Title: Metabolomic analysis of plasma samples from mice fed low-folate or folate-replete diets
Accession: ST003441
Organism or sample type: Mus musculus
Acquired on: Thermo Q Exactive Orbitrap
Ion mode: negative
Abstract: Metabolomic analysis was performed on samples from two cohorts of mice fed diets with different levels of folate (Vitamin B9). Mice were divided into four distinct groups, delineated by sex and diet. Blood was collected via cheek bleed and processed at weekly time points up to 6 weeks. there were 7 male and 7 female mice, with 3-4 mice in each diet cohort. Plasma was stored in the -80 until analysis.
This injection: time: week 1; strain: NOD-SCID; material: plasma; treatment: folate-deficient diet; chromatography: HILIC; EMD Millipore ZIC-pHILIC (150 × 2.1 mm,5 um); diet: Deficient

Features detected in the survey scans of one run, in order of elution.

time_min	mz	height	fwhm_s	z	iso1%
8.52	337.005	6.0e4	8	-	-
8.52	304.708	4.3e4	9	-	-
8.52	243.099	3.8e4	8	-	-
8.54	228.088	3.8e5	9	-	-
8.54	212.786	3.2e5	11	-	-
8.54	346.163	3.1e5	23	1	16
8.54	236.963	1.8e5	11	-	-
8.54	330.862	1.7e5	9	1	26
8.54	214.957	1.0e5	8	-	-
8.54	220.777	8.4e4	8	-	-
8.54	694.093	8.4e4	7	-	-
8.54	426.089	7.6e4	9	-	-
8.54	154.869	6.9e4	20	-	-
8.54	308.708	6.4e4	11	-	-
8.54	428.087	5.7e4	9	-	-
8.54	145.015	4.6e4	16	-	-
8.54	356.859	4.5e4	6	-	-
8.56	99.009	3.3e5	13	-	-
8.56	232.083	2.6e5	9	-	-
8.56	239.116	2.2e5	13	1	13
8.56	193.014	1.1e5	12	-	-
8.56	152.872	9.5e4	21	-	-
8.56	112.988	7.8e4	15	-	-
8.56	255.882	6.3e4	11	-	-
8.56	732.067	5.3e4	5	-	-
8.56	730.070	5.3e4	5	-	-
8.56	253.884	5.0e4	6	-	-
8.56	201.803	4.6e4	13	-	-
8.56	288.993	4.4e4	11	-	-
8.58	174.830	4.7e5	12	-	-
8.58	173.010	4.3e5	11	-	-
8.58	142.999	3.7e5	13	-	-
8.58	301.105	2.6e5	11	1	19
8.58	114.031	1.9e5	15	-	-
8.58	111.009	1.7e5	13	-	-
8.58	182.825	1.7e5	8	-	-
8.58	176.826	1.4e5	14	-	-
8.58	887.822	1.2e5	32	-	-
8.58	273.110	9.5e4	11	-	-
8.58	290.007	8.8e4	13	-	-
8.58	140.873	8.6e4	12	-	-
8.58	184.823	7.3e4	9	-	-
8.58	891.720	6.8e4	12	-	-
8.58	696.091	6.2e4	7	-	-
8.58	294.994	5.9e4	7	-	-
8.58	210.984	5.3e4	14	-	-
8.58	132.863	4.7e4	15	-	-
8.58	305.055	4.4e4	9	-	-
8.58	358.857	4.0e4	6	-	-
8.58	686.121	3.8e4	6	-	-
8.58	203.093	3.8e4	16	-	-
8.60	312.909	4.6e5	9	1	26
8.60	330.920	3.6e5	9	1	24
8.60	138.876	3.0e5	12	-	-
8.60	258.921	2.9e5	12	-	-
8.60	217.049	2.3e5	11	-	-
8.60	262.094	1.7e5	8	-	-
8.60	177.041	1.4e5	21	-	-
8.60	311.913	1.2e5	11	-	-
8.60	292.005	9.7e4	13	-	-
8.60	257.925	9.7e4	8	-	-
8.60	180.827	9.2e4	7	-	-
8.60	259.921	9.1e4	7	-	-
8.60	329.924	9.0e4	11	-	-
8.60	219.046	9.0e4	9	-	-
8.60	648.147	8.7e4	14	-	-
8.60	199.092	7.6e4	13	-	-
8.60	891.519	7.3e4	14	-	-
8.60	842.307	7.1e4	12	-	-
8.60	374.870	7.0e4	6	-	-
8.60	72.241	6.4e4	9	-	-
8.60	417.181	6.3e4	12	-	-
8.60	278.015	6.2e4	5	-	-
8.60	229.120	5.8e4	8	-	-
8.60	195.011	4.6e4	7	-	-
8.60	190.036	4.3e4	10	-	-
8.60	420.648	4.3e4	9	-	-
8.60	158.034	3.9e4	8	-	-
8.60	329.154	3.8e4	6	-	-
8.62	311.126	3.5e5	11	1	17
8.62	136.878	2.9e5	12	-	-
8.62	209.935	2.3e5	11	-	-
8.62	336.899	1.9e5	9	1	20
8.62	994.908	1.7e5	14	-	-
8.62	276.932	1.6e5	8	-	-
8.62	268.902	1.3e5	12	-	-
8.62	150.887	8.0e4	20	-	-
8.62	152.884	7.9e4	20	-	-
8.62	336.961	6.1e4	8	-	-
8.62	376.137	5.6e4	7	-	-
8.62	280.013	5.3e4	6	-	-
8.62	440.934	5.2e4	5	-	-
8.62	966.688	4.9e4	9	-	-
8.62	216.810	4.1e4	7	-	-
8.64	233.925	1.3e5	13	-	-
8.64	211.932	1.0e5	8	-	-
8.64	288.109	7.3e4	9	-	-
8.64	742.930	6.6e4	12	-	-
8.64	364.890	6.5e4	10	-	-
8.64	285.046	6.4e4	9	-	-
